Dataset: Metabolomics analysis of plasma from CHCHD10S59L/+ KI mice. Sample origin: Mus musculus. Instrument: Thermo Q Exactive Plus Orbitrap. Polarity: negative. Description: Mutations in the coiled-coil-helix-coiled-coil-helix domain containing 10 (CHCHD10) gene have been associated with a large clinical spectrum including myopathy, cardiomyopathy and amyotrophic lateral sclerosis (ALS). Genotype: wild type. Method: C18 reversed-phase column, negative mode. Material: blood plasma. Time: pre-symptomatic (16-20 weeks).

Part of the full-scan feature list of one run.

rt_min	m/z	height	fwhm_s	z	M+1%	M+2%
0.02	408.789	7.1e5	2	-	-	-
0.02	554.720	5.8e5	1	-	-	-
0.02	280.869	1.9e5	5	-	-	-
0.03	466.817	1.3e5	7	-	-	-
0.13	134.874	1.4e5	17	-	-	-
0.14	160.841	5.9e5	14	-	-	-
0.14	136.871	1.8e5	17	-	-	-
0.15	164.835	1.9e5	13	-	-	-
0.17	162.838	5.6e5	14	-	-	-
0.17	187.860	1.4e5	13	-	-	-
0.21	172.830	2.5e5	15	1	11	-
0.27	168.836	2.9e5	16	-	-	-
0.27	170.833	4.3e5	18	-	-	-
0.28	290.854	2.9e5	11	-	-	-
0.30	246.864	1.3e5	10	-	-	-
0.31	117.918	2.3e5	2	-	-	-
0.31	207.836	1.9e5	25	-	-	-
0.31	124.893	1.2e5	26	-	-	-
0.32	173.926	5.7e5	11	-	-	-
0.33	205.839	1.9e5	25	-	-	-
0.33	163.897	1.5e5	10	-	-	-
0.33	116.940	1.4e5	2	-	-	-
0.33	316.779	1.3e5	12	-	-	-
0.35	117.918	3.5e5	2	-	-	-
0.35	100.932	1.4e5	3	-	-	-
0.37	117.918	3.5e5	2	-	-	-
0.38	135.894	1.4e5	22	-	-	-
0.38	387.115	1.2e5	1	-	-	-
0.40	257.857	2.8e5	22	-	-	-
0.40	348.860	2.7e5	23	-	-	-
0.40	116.915	1.6e5	2	-	-	-
0.42	117.918	4.2e5	3	-	-	-
0.44	117.918	4.7e5	6	-	-	-
0.44	136.891	3.9e5	22	-	-	-
0.44	159.893	3.2e5	26	-	-	-
0.44	374.785	1.3e5	19	-	-	-
0.44	161.893	2.2e5	24	-	-	-
0.45	160.892	3.4e5	26	-	-	-
0.45	191.846	1.8e5	18	-	-	-
0.45	194.924	2.1e5	25	-	-	-
0.46	199.851	1.9e5	19	-	-	-
0.46	224.861	1.8e5	20	-	-	-
0.46	142.928	1.3e5	19	-	-	-
0.46	306.860	1.9e5	22	-	-	-
0.46	158.892	1.9e5	25	-	-	-
0.47	257.914	2.6e5	20	-	-	-
0.48	190.888	1.5e5	24	-	-	-
0.49	162.893	4.9e5	25	-	-	-
0.50	100.925	2.6e5	16	-	-	-
0.50	148.918	1.2e5	22	-	-	-
0.50	387.115	2.6e5	1	-	-	-
0.51	305.969	1.9e5	22	-	-	-
0.52	118.932	4.3e5	20	-	-	-
0.53	92.928	3.1e5	25	-	-	-
0.53	192.928	4.9e5	28	-	-	-
0.53	189.850	4.8e5	19	-	-	-
0.53	376.784	1.8e5	14	-	-	-
0.54	205.861	2.4e5	16	-	-	-
0.54	299.828	1.3e5	17	-	-	-
0.54	179.936	6.4e5	21	-	-	-
0.54	163.941	6.1e5	22	-	-	-
0.54	311.852	4.0e5	19	-	-	-
0.54	156.894	3.2e5	23	-	-	-
0.55	441.787	1.8e5	14	-	-	-
0.55	173.871	1.7e5	17	-	-	-
0.55	100.925	2.3e5	4	-	-	-
0.55	237.930	2.1e5	20	-	-	-
0.56	117.918	4.8e5	5	-	-	-
0.56	287.776	2.9e5	14	-	-	-
0.56	200.858	2.0e5	14	-	-	-
0.56	233.931	7.0e5	20	-	-	-
0.56	278.854	6.8e5	18	-	-	-
0.56	285.909	3.1e5	21	-	-	-
0.56	413.792	1.8e5	15	-	-	-
0.56	259.963	1.3e5	20	-	-	-
0.57	216.853	4.4e5	20	-	-	-
0.57	251.822	2.6e5	18	1	18	-
0.57	187.850	1.8e5	16	-	-	-
0.57	209.935	1.3e5	19	-	-	-
0.58	146.923	2.9e5	25	-	-	-
0.58	329.839	1.7e5	14	-	-	-
0.58	502.780	1.3e5	13	-	-	-
0.58	208.935	2.6e5	16	-	-	-
0.58	311.834	2.3e5	17	-	-	-
0.58	356.831	2.8e5	17	1	11	-
0.58	379.778	1.5e5	13	-	-	-
0.59	217.861	3.7e5	18	-	-	-
0.59	233.856	3.7e5	17	-	-	-
0.59	353.856	3.1e5	17	-	-	-
0.59	233.947	2.6e5	22	-	-	-
0.59	381.788	2.4e5	16	1	23	50
0.59	164.895	2.0e5	25	-	-	-
0.59	203.845	1.8e5	17	-	-	-
0.59	420.842	1.7e5	18	-	-	-
0.59	467.712	1.6e5	11	1	30	-
0.59	241.892	1.3e5	13	-	-	-
0.59	253.820	1.3e5	3	-	-	-
0.59	315.864	2.0e5	23	-	-	-
0.60	262.851	5.3e5	18	-	-	-
0.60	350.859	4.5e5	17	-	-	-
